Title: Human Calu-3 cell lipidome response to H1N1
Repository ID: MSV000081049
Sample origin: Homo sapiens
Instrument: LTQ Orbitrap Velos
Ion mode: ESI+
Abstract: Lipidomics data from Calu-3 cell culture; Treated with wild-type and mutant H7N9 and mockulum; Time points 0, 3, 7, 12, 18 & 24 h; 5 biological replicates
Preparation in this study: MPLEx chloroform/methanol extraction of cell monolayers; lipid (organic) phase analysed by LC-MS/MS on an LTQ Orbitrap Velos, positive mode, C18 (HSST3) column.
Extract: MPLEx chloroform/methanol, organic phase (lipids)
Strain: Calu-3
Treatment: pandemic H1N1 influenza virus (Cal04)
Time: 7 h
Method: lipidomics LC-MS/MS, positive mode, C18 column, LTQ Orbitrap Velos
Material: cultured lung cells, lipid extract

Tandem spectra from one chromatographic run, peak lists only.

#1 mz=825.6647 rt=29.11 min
Tall (over 40%):
423.3424 424.3348 425.3000 766.6512 807.4731
Medium (10 to 40%):
740.7616 765.3406 784.3608 790.2399 808.5072

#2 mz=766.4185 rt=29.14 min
Tall (over 40%):
184.0728 668.4741
Medium (10 to 40%):
299.1777 327.1743 328.1779
Short (up to 10%):
146.9813 223.9388 247.2058 346.1832 694.5929

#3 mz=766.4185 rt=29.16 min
Tall (over 40%):
668.5568 749.6548
Medium (10 to 40%):
548.4098 707.4718 708.4479 748.5496
Short (up to 10%):
667.6167 681.0980 690.2523 706.3998

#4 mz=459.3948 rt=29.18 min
Tall (over 40%):
403.1878 441.4050
Medium (10 to 40%):
399.2961 401.0068 415.1649 417.1876 442.3478
Short (up to 10%):
371.3209 400.3777 440.7209

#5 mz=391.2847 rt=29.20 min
Tall (over 40%):
113.0758 148.9823 261.0717 279.1111
Medium (10 to 40%):
141.1160 166.9485 232.9852 289.0826
Short (up to 10%):
247.1226 260.1804

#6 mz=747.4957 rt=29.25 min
Tall (over 40%):
184.0217
Medium (10 to 40%):
703.3531 729.6349 730.6180
Short (up to 10%):
185.0903 219.0902 649.6815 662.1998 687.2192 691.3953

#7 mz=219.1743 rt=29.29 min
Tall (over 40%):
163.1948 201.1309
Medium (10 to 40%):
121.1355 123.1447 145.0862 146.9877 159.0829 161.1713 203.1731
Short (up to 10%):
112.0219

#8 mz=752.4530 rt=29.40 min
Tall (over 40%):
314.1107 533.2805 752.4534
Medium (10 to 40%):
152.0065 184.0730 219.1741 315.1140 370.1736 371.1772 532.2776

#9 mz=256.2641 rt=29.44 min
Tall (over 40%):
203.1587 221.1896 238.1259 239.2023
Medium (10 to 40%):
196.0963 197.0077 215.0037 220.1353
Short (up to 10%):
168.1364 212.0247

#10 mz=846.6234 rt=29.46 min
Tall (over 40%):
661.6634 828.5208
Medium (10 to 40%):
723.3109 759.6357 787.5972 829.3271
Short (up to 10%):
184.0366 391.1836 660.7249 762.0277

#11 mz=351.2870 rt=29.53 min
Tall (over 40%):
351.2920
Medium (10 to 40%):
333.3080
Short (up to 10%):
249.2227 277.2083 291.1985 307.0235 309.2244 310.1686 334.2826 349.2973

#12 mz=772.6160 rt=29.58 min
Tall (over 40%):
755.6168
Medium (10 to 40%):
183.9690 754.4634
Short (up to 10%):
385.2734 488.3475 687.4274 711.9780 713.5648 729.6451 736.4200

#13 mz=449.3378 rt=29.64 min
Tall (over 40%):
243.0940 389.2191 431.2996 432.2032
Medium (10 to 40%):
337.1571 371.2913 391.1973 405.2589 408.4006 417.1010

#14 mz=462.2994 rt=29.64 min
Tall (over 40%):
162.0086 178.0273 179.0349
Medium (10 to 40%):
137.0009 138.9927 163.0039
Short (up to 10%):
120.9820 121.9774 148.9883 179.9954

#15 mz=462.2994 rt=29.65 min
Tall (over 40%):
177.9785
Medium (10 to 40%):
136.9377 161.9692 178.9682
Short (up to 10%):
120.9193 162.9500

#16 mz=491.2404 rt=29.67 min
Tall (over 40%):
224.9788
Medium (10 to 40%):
223.9782 491.2397
Short (up to 10%):
207.9754 208.9837 222.9765 487.2088 489.2244

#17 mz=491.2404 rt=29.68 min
Tall (over 40%):
488.3138 489.1848
Medium (10 to 40%):
486.2195
Short (up to 10%):
371.1443 431.3636 460.1742 471.2266 472.5548 473.3135 487.2762

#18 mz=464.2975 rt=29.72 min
Tall (over 40%):
164.0067 180.0255 181.0332
Medium (10 to 40%):
138.9990 140.9909 165.0019
Short (up to 10%):
122.9801 123.9754 162.0087 178.0273

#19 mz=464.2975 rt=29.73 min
Tall (over 40%):
179.9621
Medium (10 to 40%):
138.9305 163.9437 180.9409
Short (up to 10%):
162.9457 177.9831 178.9944 406.2433 422.2551 446.2416

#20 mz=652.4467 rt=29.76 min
Tall (over 40%):
369.1820
Medium (10 to 40%):
184.9630 386.2925
Short (up to 10%):
184.0729 198.9787 227.0096 367.1667 367.2788 368.2818 385.2915

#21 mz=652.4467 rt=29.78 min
Tall (over 40%):
367.2467 368.3162 369.2381 592.5928
Medium (10 to 40%):
184.7975 227.0166 241.0230 255.1175 633.4363 634.3282

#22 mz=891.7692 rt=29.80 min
Tall (over 40%):
607.2293 804.5833 831.6073 832.5116 873.4805 874.4659
Medium (10 to 40%):
608.1731 803.7958 833.5254 845.0559

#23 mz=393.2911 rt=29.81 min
Tall (over 40%):
149.0232 150.0264 151.0279
Medium (10 to 40%):
393.2958
Short (up to 10%):
95.0852 167.0331 168.0379 169.0366 217.0175 352.0450

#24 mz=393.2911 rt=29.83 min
Tall (over 40%):
148.9669 149.9686 280.1432 281.1261
Medium (10 to 40%):
113.0533 114.0873 151.0711 262.1564 263.1490 375.2274

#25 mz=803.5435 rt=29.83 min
Tall (over 40%):
184.0731
Medium (10 to 40%):
185.0769
Short (up to 10%):
125.1188 183.1016 302.7115 458.1578 563.3129 574.0902 620.7318 679.5005

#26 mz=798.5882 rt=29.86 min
Tall (over 40%):
184.0728
Medium (10 to 40%):
207.9974
Short (up to 10%):
164.9210 185.0762 221.9848 370.2433 568.2144 591.5741 615.5020 654.3341

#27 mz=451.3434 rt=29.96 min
Tall (over 40%):
433.2686
Medium (10 to 40%):
391.3339 395.2133 405.0282 408.1901 409.1898 410.2154 434.2202 435.1384 442.7680

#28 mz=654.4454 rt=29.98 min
Tall (over 40%):
371.2283
Medium (10 to 40%):
229.1139 369.3501 370.2536 397.2844 595.4857 636.0945
Short (up to 10%):
327.1551 622.4880 641.7804

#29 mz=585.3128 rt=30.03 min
Tall (over 40%):
567.2287
Medium (10 to 40%):
195.0181 300.9719 413.2360 461.4064 523.2166 527.3584 543.2585 568.3090 576.4510

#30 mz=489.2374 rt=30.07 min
Tall (over 40%):
487.2321 489.2398
Short (up to 10%):
369.2368 428.9971 445.3703 458.2867 470.3059 471.3355 485.2931 486.2668

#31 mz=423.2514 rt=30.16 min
Tall (over 40%):
382.2016 405.1626
Medium (10 to 40%):
406.2106
Short (up to 10%):
297.1672 311.1788 323.2715 363.2455 380.4400

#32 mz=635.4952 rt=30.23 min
Tall (over 40%):
329.2271
Medium (10 to 40%):
351.2289
Short (up to 10%):
323.2648 349.1440 575.3091 577.3750 617.3480 618.2107

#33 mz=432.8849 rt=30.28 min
Tall (over 40%):
320.8615 322.8593
Medium (10 to 40%):
318.8572 415.3154
Short (up to 10%):
208.8809 210.8786 414.2622

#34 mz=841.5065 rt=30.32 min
Tall (over 40%):
823.6912
Medium (10 to 40%):
207.9469 509.3831 525.3541 557.0769 656.6349 781.3638 782.5493 783.5920 811.2037

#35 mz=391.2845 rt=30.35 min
Tall (over 40%):
148.9368 279.1223
Medium (10 to 40%):
113.0583 166.9406 260.9872
Short (up to 10%):
71.0869 233.0952 289.0619

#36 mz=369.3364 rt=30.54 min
Tall (over 40%):
85.0705 267.2290 280.9822 309.1989 327.0488 339.3900 351.2076
Medium (10 to 40%):
285.2770 313.1874 352.2856

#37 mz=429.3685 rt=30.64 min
Tall (over 40%):
98.9841 208.9527
Medium (10 to 40%):
359.0278
Short (up to 10%):
149.0446 318.9216 341.0178 361.9622 370.9624 371.9576

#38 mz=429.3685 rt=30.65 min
Tall (over 40%):
318.9063
Medium (10 to 40%):
341.0095
Short (up to 10%):
208.9642 297.2732 319.8260 371.0067 401.9683 411.3426

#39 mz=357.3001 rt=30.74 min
Tall (over 40%):
245.2209 269.0211 301.2169 311.2291 339.2663
Medium (10 to 40%):
203.1022 220.2097 227.1369 266.9975 325.3241

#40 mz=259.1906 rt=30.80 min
Tall (over 40%):
147.0839 175.1218 241.1419
Medium (10 to 40%):
159.1554 189.2021 200.1992 200.9156 211.1475 216.9544 242.1946

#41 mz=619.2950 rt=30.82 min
Tall (over 40%):
563.2295 589.2661
Medium (10 to 40%):
361.1309 417.2682 507.1866
Short (up to 10%):
473.3158 533.2706 601.1725

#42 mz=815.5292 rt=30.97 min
Tall (over 40%):
184.0217 797.7568
Medium (10 to 40%):
505.2438 630.5708 717.5591 755.6426 759.5883
Short (up to 10%):
457.2452 757.3953 779.4823

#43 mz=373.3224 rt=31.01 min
Tall (over 40%):
355.2950 357.1367
Medium (10 to 40%):
187.1638 243.1968 288.0860 313.1132 314.9935 327.3558 337.1177 356.0644

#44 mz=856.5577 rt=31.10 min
Tall (over 40%):
769.4973 838.5583
Medium (10 to 40%):
184.0164 572.2398 638.3877 770.7140 771.4320 796.5973 797.5233 800.4174

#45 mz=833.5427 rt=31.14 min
Tall (over 40%):
107.0491 163.1115 219.1739
Medium (10 to 40%):
184.0729 213.0912 486.2224 498.2219 592.2649
Short (up to 10%):
380.1824 746.4772

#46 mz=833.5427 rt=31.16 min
Tall (over 40%):
592.2205 648.3182 704.3606
Medium (10 to 40%):
647.4288
Short (up to 10%):
184.0792 486.2454 703.1869 746.5657 774.5667 815.4388

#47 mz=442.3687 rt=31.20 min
Tall (over 40%):
124.9450 147.9970 271.1377 317.0854 323.2247 331.1006
Medium (10 to 40%):
107.1375 256.8395 274.0700 414.6834

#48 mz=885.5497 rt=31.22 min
Tall (over 40%):
184.0730
Medium (10 to 40%):
285.2206 341.2460 341.3050 625.5187
Short (up to 10%):
185.0774 267.2107 283.0150 678.3584 798.5250

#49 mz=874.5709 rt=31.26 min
Tall (over 40%):
689.7646 787.4481 856.7052
Medium (10 to 40%):
590.3226 656.3801 689.0704 754.7545 788.6572 815.5911 832.3096

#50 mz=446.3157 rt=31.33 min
Tall (over 40%):
446.3141
Medium (10 to 40%):
228.1480 431.2912
Short (up to 10%):
241.1557 356.8995 405.7913

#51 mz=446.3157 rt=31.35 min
Tall (over 40%):
228.1004 431.2939
Medium (10 to 40%):
241.1320
Short (up to 10%):
360.9872 386.1517 406.3574 428.2709 429.2583 430.1811 432.3802

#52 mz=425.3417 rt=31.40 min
Tall (over 40%):
220.1774 354.2507 369.2739 410.3128 425.3364
Medium (10 to 40%):
206.1660 207.1696 219.1741 313.2115 368.2709

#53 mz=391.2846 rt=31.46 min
Tall (over 40%):
148.9149 279.0906
Medium (10 to 40%):
113.0624 166.9471 260.9933
Short (up to 10%):
71.0852 247.0167 275.1568 278.2665 373.2294

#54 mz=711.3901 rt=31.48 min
Tall (over 40%):
653.4021
Medium (10 to 40%):
412.3334 587.6307 591.5792 613.5876 650.7756 667.3224 692.5680 693.4871
Short (up to 10%):
625.8724

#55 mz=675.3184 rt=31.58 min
Tall (over 40%):
675.3170
Medium (10 to 40%):
469.1507
Short (up to 10%):
184.0730 185.0765 367.2038 407.1950

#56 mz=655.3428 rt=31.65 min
Tall (over 40%):
599.3297
Medium (10 to 40%):
598.3307
Short (up to 10%):
543.3309 600.0668 623.5247

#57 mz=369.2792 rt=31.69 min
Tall (over 40%):
281.1207 327.1698 351.1799
Medium (10 to 40%):
85.1008 243.2168 257.3132 267.3155 309.1598 313.1728 352.2214

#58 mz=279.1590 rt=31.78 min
Tall (over 40%):
167.0416 205.0596 261.2125
Medium (10 to 40%):
149.0406 191.1344 219.2210 221.2781 233.2710 237.2063 251.1512

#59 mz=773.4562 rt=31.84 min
Tall (over 40%):
184.0621 714.6056 715.4596
Medium (10 to 40%):
463.4276 686.4519 689.3562 713.3815 743.6871 750.0979 755.5095

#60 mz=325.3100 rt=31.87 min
Tall (over 40%):
307.2217
Medium (10 to 40%):
111.0975 233.2495 253.2996 257.2736 265.0981 283.2981 308.2238
Short (up to 10%):
267.2895 279.2433
